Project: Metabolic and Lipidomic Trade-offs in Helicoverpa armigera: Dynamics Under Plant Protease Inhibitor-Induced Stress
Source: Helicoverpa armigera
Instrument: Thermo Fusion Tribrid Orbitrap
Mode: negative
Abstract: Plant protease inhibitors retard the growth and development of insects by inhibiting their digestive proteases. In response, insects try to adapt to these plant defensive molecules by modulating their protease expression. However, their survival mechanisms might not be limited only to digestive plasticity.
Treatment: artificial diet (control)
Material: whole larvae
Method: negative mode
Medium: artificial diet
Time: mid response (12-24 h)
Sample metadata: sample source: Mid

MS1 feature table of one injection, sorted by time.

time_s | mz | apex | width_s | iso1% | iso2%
649 | 902.581 | 1.0e4 | 14 | - | -
649 | 624.522 | 9.6e3 | 7 | - | -
649 | 659.473 | 9.3e3 | 11 | - | -
650 | 544.452 | 9.0e4 | 9 | 30 | 33
650 | 689.526 | 7.8e4 | 14 | 43 | 8
650 | 586.462 | 6.6e4 | 11 | 41 | 30
650 | 824.550 | 5.9e4 | 12 | - | -
650 | 882.551 | 4.9e4 | 9 | 47 | -
650 | 765.579 | 4.7e4 | 11 | 48 | -
650 | 387.115 | 4.5e4 | 16 | - | -
650 | 697.484 | 4.5e4 | 23 | 44 | -
650 | 849.552 | 3.7e4 | 12 | - | -
650 | 790.501 | 3.4e4 | 12 | - | -
650 | 571.471 | 2.4e4 | 13 | 42 | -
650 | 842.557 | 2.1e4 | 12 | - | -
650 | 762.575 | 2.0e4 | 11 | - | -
650 | 841.523 | 1.6e4 | 9 | - | -
650 | 668.459 | 1.3e4 | 7 | - | -
650 | 622.507 | 1.2e4 | 12 | - | -
650 | 756.564 | 1.2e4 | 9 | - | -
650 | 447.385 | 1.2e4 | 14 | - | -
652 | 918.472 | 4.5e4 | 7 | - | -
652 | 615.478 | 3.7e4 | 11 | 37 | 40
652 | 887.568 | 3.7e4 | 23 | - | -
652 | 770.535 | 2.5e4 | 18 | 44 | -
652 | 854.519 | 2.1e4 | 16 | - | -
652 | 666.553 | 1.6e4 | 20 | - | -
652 | 613.481 | 1.2e4 | 7 | - | -
654 | 714.559 | 7.5e4 | 12 | - | -
654 | 691.565 | 5.2e4 | 14 | 43 | -
654 | 772.468 | 5.0e4 | 9 | - | -
654 | 750.528 | 4.3e4 | 14 | 41 | 57
654 | 714.579 | 3.5e4 | 7 | - | -
654 | 844.466 | 2.3e4 | 7 | - | -
654 | 567.502 | 2.1e4 | 16 | - | -
654 | 777.506 | 1.9e4 | 11 | - | -
654 | 703.567 | 1.8e4 | 9 | - | -
656 | 605.517 | 6.9e4 | 21 | 39 | -
656 | 785.575 | 5.9e4 | 11 | - | -
656 | 621.307 | 3.3e4 | 9 | - | -
656 | 774.574 | 2.0e4 | 9 | 69 | -
656 | 854.564 | 1.5e4 | 16 | - | -
656 | 623.305 | 1.3e4 | 9 | - | -
657 | 740.473 | 9.7e4 | 7 | 43 | -
657 | 737.542 | 5.6e4 | 11 | - | -
657 | 740.461 | 4.3e4 | 9 | 41 | -
657 | 749.533 | 4.3e4 | 11 | - | -
657 | 784.553 | 3.7e4 | 16 | 68 | -
657 | 798.471 | 3.1e4 | 14 | - | -
657 | 698.517 | 2.8e4 | 12 | - | -
657 | 883.543 | 2.4e4 | 12 | 67 | -
657 | 888.571 | 2.4e4 | 23 | - | -
657 | 622.310 | 2.2e4 | 9 | - | -
657 | 688.547 | 1.7e4 | 18 | - | -
657 | 870.486 | 1.7e4 | 9 | - | -
657 | 855.522 | 1.5e4 | 12 | - | -
657 | 399.276 | 1.2e4 | 30 | - | -
659 | 875.569 | 2.4e4 | 19 | 73 | -
659 | 944.489 | 1.5e4 | 7 | - | -
661 | 747.550 | 6.2e4 | 9 | - | -
661 | 824.488 | 3.7e4 | 11 | - | -
661 | 844.533 | 3.7e4 | 11 | 54 | -
661 | 840.578 | 2.7e4 | 16 | 57 | -
661 | 798.489 | 2.1e4 | 9 | 76 | -
661 | 731.526 | 1.4e4 | 7 | - | -
661 | 607.516 | 1.3e4 | 27 | - | -
661 | 720.203 | 1.1e4 | 14 | - | -
661 | 708.892 | 9.3e3 | 14 | - | -
663 | 857.565 | 5.0e4 | 11 | 39 | -
663 | 847.571 | 1.8e4 | 21 | - | -
663 | 751.577 | 1.8e4 | 9 | - | -
663 | 740.450 | 1.5e4 | 12 | - | -
663 | 603.466 | 1.4e4 | 14 | 39 | -
664 | 200.641 | 5.4e4 | 20 | 13 | -
664 | 837.551 | 5.3e4 | 11 | 47 | -
664 | 804.522 | 2.8e4 | 18 | - | -
664 | 740.425 | 1.4e4 | 7 | - | -
664 | 807.572 | 1.3e4 | 11 | - | -
664 | 687.501 | 9.5e3 | 12 | - | -
666 | 702.511 | 9.5e4 | 16 | 34 | -
666 | 200.767 | 2.3e4 | 14 | - | -
666 | 802.635 | 2.1e4 | 25 | - | -
666 | 200.890 | 2.1e4 | 18 | - | -
666 | 802.649 | 1.7e4 | 11 | - | -
668 | 397.370 | 5.1e4 | 25 | 33 | -
668 | 802.498 | 4.3e4 | 14 | 49 | -
668 | 795.858 | 3.6e4 | 5 | - | -
668 | 835.712 | 3.4e4 | 18 | - | -
668 | 734.583 | 2.5e4 | 21 | - | -
668 | 963.630 | 1.6e4 | 14 | - | -
668 | 802.473 | 1.4e4 | 14 | - | -
670 | 639.433 | 8.1e4 | 18 | 38 | -
670 | 828.510 | 5.0e4 | 18 | 49 | -
670 | 828.497 | 2.8e4 | 16 | - | -
670 | 200.644 | 2.5e4 | 20 | - | -
670 | 552.502 | 1.9e4 | 14 | - | -
670 | 1182.710 | 1.9e4 | 50 | - | -
670 | 799.566 | 1.8e4 | 16 | - | -
670 | 758.582 | 1.3e4 | 21 | - | -
670 | 200.893 | 1.1e4 | 18 | - | -
672 | 203.855 | 4.4e4 | 16 | - | -
672 | 821.550 | 3.9e4 | 14 | - | -
672 | 207.271 | 3.0e4 | 18 | - | -
672 | 203.977 | 2.1e4 | 18 | - | -
672 | 203.983 | 2.0e4 | 18 | - | -
672 | 861.527 | 1.3e4 | 28 | - | -
672 | 806.497 | 1.3e4 | 21 | - | -
672 | 942.560 | 9.8e3 | 16 | - | -
673 | 770.581 | 6.7e4 | 18 | 52 | -
673 | 717.580 | 3.2e4 | 16 | 49 | -
673 | 710.514 | 2.2e4 | 16 | 48 | -
675 | 207.145 | 7.3e4 | 23 | - | -
675 | 802.622 | 5.6e4 | 14 | - | -
675 | 713.517 | 4.5e4 | 18 | - | -
675 | 207.394 | 3.2e4 | 23 | - | -
675 | 207.148 | 2.7e4 | 25 | - | -
675 | 828.667 | 2.5e4 | 21 | - | -
675 | 593.518 | 1.4e4 | 9 | - | -
675 | 207.397 | 1.3e4 | 27 | - | -
675 | 672.500 | 1.0e4 | 14 | - | -
677 | 860.523 | 1.9e4 | 25 | - | -
677 | 958.539 | 1.3e4 | 23 | - | -
677 | 858.589 | 1.1e4 | 28 | - | -
679 | 852.579 | 9.1e4 | 16 | 48 | -
679 | 796.516 | 6.5e4 | 16 | 44 | -
679 | 715.542 | 4.8e4 | 11 | 30 | -
679 | 845.569 | 4.1e4 | 27 | 42 | -
679 | 912.540 | 3.0e4 | 21 | - | -
679 | 1181.707 | 3.0e4 | 46 | - | -
679 | 673.484 | 2.8e4 | 25 | 43 | -
679 | 833.592 | 1.4e4 | 16 | - | -
679 | 753.517 | 1.4e4 | 21 | - | -
679 | 934.651 | 1.3e4 | 12 | - | -
679 | 815.597 | 1.3e4 | 14 | - | -
679 | 771.531 | 1.2e4 | 11 | - | -
679 | 962.538 | 1.2e4 | 21 | - | -
679 | 774.532 | 1.0e4 | 14 | - | -
679 | 835.535 | 1.0e4 | 34 | - | -
680 | 755.545 | 6.1e4 | 12 | 26 | -
680 | 727.540 | 2.6e4 | 5 | - | -
680 | 606.512 | 1.8e4 | 23 | - | -
680 | 835.690 | 1.4e4 | 9 | - | -
680 | 931.553 | 1.3e4 | 18 | - | -
680 | 766.504 | 1.3e4 | 14 | - | -
680 | 779.595 | 1.1e4 | 16 | - | -
682 | 800.594 | 8.3e4 | 13 | 42 | -
682 | 699.500 | 4.2e4 | 23 | 37 | -
682 | 886.538 | 4.0e4 | 16 | 66 | 38
682 | 775.550 | 3.6e4 | 18 | - | -
682 | 1032.540 | 3.4e4 | 13 | 58 | -
682 | 889.585 | 3.3e4 | 21 | 72 | -
682 | 764.547 | 2.1e4 | 14 | - | -
682 | 570.468 | 1.2e4 | 39 | - | -
682 | 856.578 | 1.1e4 | 14 | - | -
684 | 675.548 | 4.9e4 | 11 | 38 | -
684 | 690.510 | 3.4e4 | 13 | 44 | -
684 | 395.390 | 1.7e4 | 11 | - | -
684 | 1006.524 | 1.7e4 | 13 | - | -
684 | 874.582 | 1.2e4 | 18 | - | -
684 | 851.488 | 1.0e4 | 7 | - | -
684 | 944.489 | 9.8e3 | 11 | - | -
686 | 570.512 | 9.4e4 | 13 | 38 | 7
686 | 700.533 | 6.8e4 | 14 | - | -
686 | 922.581 | 4.1e4 | 14 | 61 | -
686 | 858.547 | 2.8e4 | 14 | - | -
686 | 774.545 | 1.9e4 | 23 | - | -
686 | 844.569 | 1.5e4 | 18 | - | -
686 | 954.525 | 1.2e4 | 11 | - | -
686 | 799.603 | 9.8e3 | 18 | - | -
688 | 859.582 | 9.0e4 | 14 | 46 | -
688 | 852.501 | 8.9e4 | 14 | 45 | -
688 | 659.440 | 3.1e4 | 11 | 42 | -
688 | 705.558 | 2.9e4 | 14 | 55 | -
688 | 774.484 | 2.0e4 | 11 | - | -
688 | 920.491 | 1.4e4 | 7 | - | -
688 | 590.494 | 9.5e3 | 13 | - | -
689 | 716.562 | 4.5e4 | 13 | - | -
689 | 696.489 | 3.0e4 | 11 | - | -
689 | 602.494 | 1.8e4 | 16 | 39 | -
689 | 660.537 | 1.7e4 | 9 | - | -
689 | 769.550 | 1.1e4 | 18 | - | -
691 | 790.606 | 8.0e4 | 14 | - | -
691 | 614.494 | 7.1e4 | 18 | 36 | 37
691 | 599.501 | 5.6e4 | 14 | - | -
691 | 860.505 | 3.3e4 | 9 | 47 | -
691 | 692.511 | 3.0e4 | 16 | 45 | -
691 | 536.506 | 2.6e4 | 14 | 48 | -
691 | 650.501 | 2.5e4 | 11 | - | -
691 | 840.582 | 2.2e4 | 13 | - | -
691 | 621.522 | 1.5e4 | 13 | - | -
691 | 641.513 | 1.1e4 | 18 | - | -
691 | 566.517 | 1.1e4 | 14 | - | -
693 | 578.518 | 5.8e4 | 16 | 45 | -
693 | 607.533 | 5.7e4 | 21 | - | -
693 | 411.385 | 4.8e4 | 20 | 34 | -
693 | 763.554 | 4.4e4 | 20 | 43 | 38
693 | 699.548 | 3.7e4 | 16 | 49 | -
693 | 910.560 | 2.6e4 | 9 | - | -
693 | 818.533 | 2.3e4 | 20 | 83 | -
693 | 871.581 | 2.2e4 | 20 | 68 | -
693 | 644.549 | 1.6e4 | 16 | - | -
693 | 784.598 | 1.2e4 | 9 | - | -
693 | 1157.708 | 1.1e4 | 48 | 86 | -
695 | 802.505 | 1.7e4 | 14 | - | -
697 | 717.557 | 5.6e4 | 18 | 57 | 14
697 | 837.549 | 5.0e4 | 18 | - | -
697 | 773.626 | 3.3e4 | 13 | - | -
697 | 803.611 | 2.2e4 | 11 | - | -
697 | 651.477 | 1.5e4 | 9 | - | -
697 | 742.751 | 1.4e4 | 9 | - | -
697 | 872.502 | 1.4e4 | 20 | 46 | -
698 | 533.460 | 3.7e4 | 16 | 41 | -
698 | 826.506 | 3.1e4 | 16 | 38 | -
698 | 605.481 | 3.1e4 | 18 | 32 | -
698 | 736.573 | 2.6e4 | 11 | - | -
698 | 748.590 | 1.8e4 | 16 | - | -
698 | 810.568 | 1.1e4 | 18 | - | -
700 | 742.472 | 1.7e4 | 14 | - | -
700 | 952.553 | 1.6e4 | 13 | 65 | -
702 | 836.544 | 8.5e4 | 16 | - | -
702 | 946.504 | 5.2e4 | 14 | 47 | -
702 | 800.503 | 4.9e4 | 16 | 57 | -
702 | 909.558 | 4.4e4 | 20 | - | -
702 | 661.507 | 2.7e4 | 14 | 58 | -
702 | 882.593 | 2.2e4 | 13 | 44 | -
702 | 806.548 | 1.8e4 | 18 | 44 | 37
702 | 868.490 | 1.4e4 | 14 | 54 | -
702 | 863.525 | 1.4e4 | 9 | - | -
702 | 792.535 | 1.4e4 | 13 | - | -
702 | 650.538 | 1.1e4 | 36 | - | -
702 | 894.492 | 1.1e4 | 11 | - | -
702 | 801.577 | 1.1e4 | 9 | - | -
702 | 1014.494 | 9.6e3 | 7 | - | -
704 | 667.464 | 5.4e4 | 11 | 42 | -
704 | 574.499 | 3.2e4 | 7 | 40 | 34
704 | 812.581 | 3.0e4 | 21 | 55 | -
704 | 827.593 | 2.8e4 | 11 | - | -
704 | 861.595 | 1.8e4 | 13 | - | -
704 | 904.531 | 1.3e4 | 21 | - | -
705 | 763.600 | 7.6e4 | 13 | 46 | 12
705 | 614.538 | 6.0e4 | 14 | 35 | -
705 | 714.546 | 3.4e4 | 13 | - | -
705 | 798.531 | 2.7e4 | 13 | 74 | -
705 | 891.597 | 9.5e3 | 7 | - | -
707 | 804.545 | 7.1e4 | 13 | - | -
707 | 804.637 | 4.2e4 | 14 | - | -
707 | 846.549 | 3.7e4 | 11 | 59 | -
707 | 691.303 | 3.5e4 | 9 | 54 | -
707 | 201.144 | 2.8e4 | 14 | - | -
707 | 1008.541 | 2.7e4 | 11 | - | -
707 | 794.574 | 2.3e4 | 11 | 34 | -
707 | 804.650 | 1.9e4 | 13 | - | -
707 | 815.565 | 1.8e4 | 23 | - | -
707 | 862.599 | 1.6e4 | 7 | - | -
707 | 201.147 | 1.5e4 | 14 | - | -
707 | 888.537 | 1.5e4 | 11 | - | -
707 | 910.585 | 1.4e4 | 14 | - | -
707 | 670.565 | 1.4e4 | 20 | - | -
707 | 586.499 | 1.3e4 | 14 | 60 | -
707 | 934.535 | 1.2e4 | 13 | - | -
707 | 811.400 | 1.2e4 | 13 | - | -
707 | 797.844 | 1.1e4 | 16 | - | -
709 | 713.563 | 6.6e4 | 16 | 53 | -
709 | 798.614 | 4.4e4 | 13 | 39 | -
709 | 786.612 | 2.5e4 | 14 | - | -
709 | 862.537 | 2.3e4 | 7 | 54 | -
709 | 1160.726 | 1.7e4 | 48 | - | -
709 | 201.394 | 1.4e4 | 13 | - | -
711 | 804.623 | 6.8e4 | 13 | - | -
711 | 580.533 | 4.8e4 | 12 | - | -
711 | 732.576 | 4.4e4 | 13 | - | -
711 | 616.510 | 3.8e4 | 14 | 30 | 21
711 | 694.527 | 2.9e4 | 11 | 40 | -
711 | 979.561 | 2.2e4 | 9 | - | -
711 | 562.522 | 1.7e4 | 18 | 32 | -
713 | 885.597 | 5.3e4 | 18 | 58 | 17
713 | 776.643 | 3.5e4 | 20 | - | -
713 | 824.548 | 2.9e4 | 23 | 59 | -
713 | 598.499 | 2.6e4 | 16 | - | -
713 | 833.555 | 1.9e4 | 9 | 63 | -
713 | 676.516 | 1.4e4 | 11 | - | -
713 | 197.474 | 1.4e4 | 9 | - | -
713 | 859.560 | 1.2e4 | 9 | - | -
713 | 838.598 | 1.1e4 | 21 | - | -
713 | 769.227 | 1.0e4 | 13 | - | -
713 | 804.499 | 9.9e3 | 13 | - | -
714 | 775.655 | 3.1e4 | 16 | 45 | -
714 | 873.596 | 3.0e4 | 16 | 51 | -
714 | 775.667 | 1.7e4 | 16 | - | -
714 | 701.516 | 1.3e4 | 14 | - | -
714 | 860.649 | 1.3e4 | 12 | - | -
714 | 592.533 | 1.3e4 | 12 | - | -
714 | 439.417 | 1.2e4 | 12 | - | -
714 | 808.617 | 9.8e3 | 11 | - | -
716 | 726.598 | 2.4e4 | 14 | - | -
716 | 204.359 | 1.1e4 | 16 | - | -
718 | 702.547 | 7.8e4 | 16 | 47 | -
718 | 830.537 | 6.0e4 | 23 | - | -
718 | 200.599 | 1.6e4 | 14 | - | -
718 | 633.560 | 1.2e4 | 11 | - | -
718 | 720.769 | 1.1e4 | 14 | - | -
718 | 732.401 | 1.1e4 | 14 | - | -
718 | 824.517 | 1.0e4 | 12 | - | -
720 | 831.548 | 7.8e4 | 25 | 37 | -
720 | 862.520 | 6.8e4 | 32 | 50 | -
720 | 207.649 | 4.8e4 | 23 | - | -
720 | 776.567 | 3.7e4 | 14 | - | -
720 | 830.525 | 2.3e4 | 7 | - | -
720 | 776.634 | 1.8e4 | 14 | - | -
720 | 207.775 | 1.8e4 | 18 | - | -
720 | 726.609 | 1.5e4 | 14 | - | -
720 | 805.626 | 1.3e4 | 7 | - | -
722 | 726.587 | 5.5e4 | 14 | - | -
722 | 831.641 | 5.0e4 | 25 | - | -
722 | 347.172 | 2.6e4 | 14 | - | -
722 | 831.654 | 2.2e4 | 16 | - | -
722 | 728.530 | 1.4e4 | 14 | - | -
722 | 302.166 | 1.3e4 | 12 | - | -
723 | 561.491 | 7.3e4 | 16 | 50 | 8
723 | 718.543 | 3.7e4 | 14 | 41 | -
723 | 744.596 | 3.6e4 | 11 | 46 | -
723 | 776.419 | 2.9e4 | 11 | - | -
723 | 637.506 | 2.6e4 | 14 | 42 | -
723 | 829.632 | 2.6e4 | 16 | - | -
723 | 207.652 | 2.2e4 | 30 | - | -
723 | 207.898 | 2.0e4 | 27 | - | -
723 | 830.684 | 1.6e4 | 20 | - | -
723 | 572.434 | 1.4e4 | 13 | - | -
723 | 733.588 | 1.2e4 | 16 | - | -
723 | 207.901 | 1.2e4 | 21 | - | -
725 | 924.598 | 7.0e4 | 27 | 55 | -
725 | 847.583 | 3.6e4 | 36 | 56 | -
725 | 535.475 | 3.1e4 | 11 | 32 | -
725 | 607.497 | 2.6e4 | 11 | - | -
725 | 582.548 | 2.6e4 | 13 | 34 | -
725 | 837.754 | 2.0e4 | 16 | 49 | -
725 | 703.579 | 1.9e4 | 16 | 51 | -
725 | 823.531 | 1.7e4 | 20 | - | -
725 | 830.697 | 1.3e4 | 18 | - | -
725 | 687.471 | 1.1e4 | 20 | - | -
727 | 800.629 | 9.8e4 | 14 | 43 | -
727 | 467.412 | 6.5e4 | 12 | 30 | -
727 | 776.560 | 5.2e4 | 23 | 41 | -
727 | 663.522 | 5.2e4 | 13 | 46 | 15
727 | 606.549 | 4.0e4 | 14 | 44 | -
727 | 744.517 | 3.4e4 | 14 | - | -
727 | 672.581 | 3.1e4 | 11 | 29 | -
727 | 831.534 | 2.8e4 | 23 | - | -
727 | 618.524 | 1.8e4 | 21 | - | -
727 | 696.541 | 1.5e4 | 16 | - | -
727 | 960.552 | 1.3e4 | 27 | - | -
727 | 697.546 | 1.1e4 | 9 | - | -
727 | 944.572 | 9.7e3 | 23 | - | -
729 | 818.640 | 8.1e4 | 14 | - | -
729 | 714.547 | 3.7e4 | 14 | 42 | -
729 | 594.548 | 2.7e4 | 14 | 48 | -
729 | 611.574 | 1.9e4 | 11 | - | -
729 | 745.590 | 1.5e4 | 27 | - | -
729 | 1127.034 | 1.2e4 | 9 | - | -
729 | 635.563 | 1.2e4 | 23 | - | -
729 | 758.591 | 1.2e4 | 14 | - | -
731 | 796.588 | 9.6e4 | 14 | 50 | 14
731 | 807.625 | 7.3e4 | 18 | 50 | -
731 | 880.532 | 6.4e4 | 20 | - | -
731 | 720.542 | 4.4e4 | 18 | 38 | -
731 | 889.558 | 3.4e4 | 29 | - | -
731 | 778.577 | 3.1e4 | 13 | - | -
731 | 611.515 | 3.1e4 | 11 | - | -
731 | 708.542 | 2.4e4 | 18 | 43 | -
731 | 649.554 | 1.8e4 | 16 | - | -
731 | 1177.091 | 1.7e4 | 7 | - | -
732 | 821.553 | 4.3e4 | 16 | - | -
732 | 642.525 | 3.9e4 | 18 | 40 | 36
732 | 846.605 | 3.2e4 | 14 | 33 | -
732 | 630.525 | 2.6e4 | 18 | 41 | 24
732 | 858.721 | 2.3e4 | 20 | - | -
732 | 783.565 | 2.0e4 | 21 | 46 | -
732 | 684.580 | 1.5e4 | 20 | 55 | -
734 | 564.537 | 5.4e4 | 13 | 33 | -
734 | 610.573 | 4.4e4 | 13 | - | -
734 | 1161.737 | 3.2e4 | 20 | 73 | -
734 | 914.556 | 1.9e4 | 30 | - | -
734 | 704.551 | 1.7e4 | 29 | 49 | -
734 | 802.518 | 1.3e4 | 18 | - | -
736 | 678.531 | 7.0e4 | 14 | 39 | -
736 | 808.549 | 6.5e4 | 18 | 56 | -
736 | 627.532 | 5.7e4 | 11 | 41 | -
736 | 822.634 | 2.6e4 | 16 | - | -
736 | 881.536 | 2.5e4 | 29 | - | -
736 | 695.494 | 2.4e4 | 12 | - | -
736 | 948.516 | 1.9e4 | 30 | - | -
736 | 802.640 | 1.7e4 | 14 | - | -
736 | 692.450 | 1.5e4 | 12 | - | -
736 | 716.561 | 1.3e4 | 16 | - | -
736 | 948.709 | 1.1e4 | 14 | - | -
738 | 886.580 | 8.9e4 | 16 | 53 | 13
738 | 1034.556 | 7.6e4 | 25 | 56 | -
738 | 1188.754 | 6.6e4 | 16 | 35 | 11
738 | 888.554 | 5.3e4 | 34 | - | -
738 | 792.577 | 4.7e4 | 20 | 52 | -
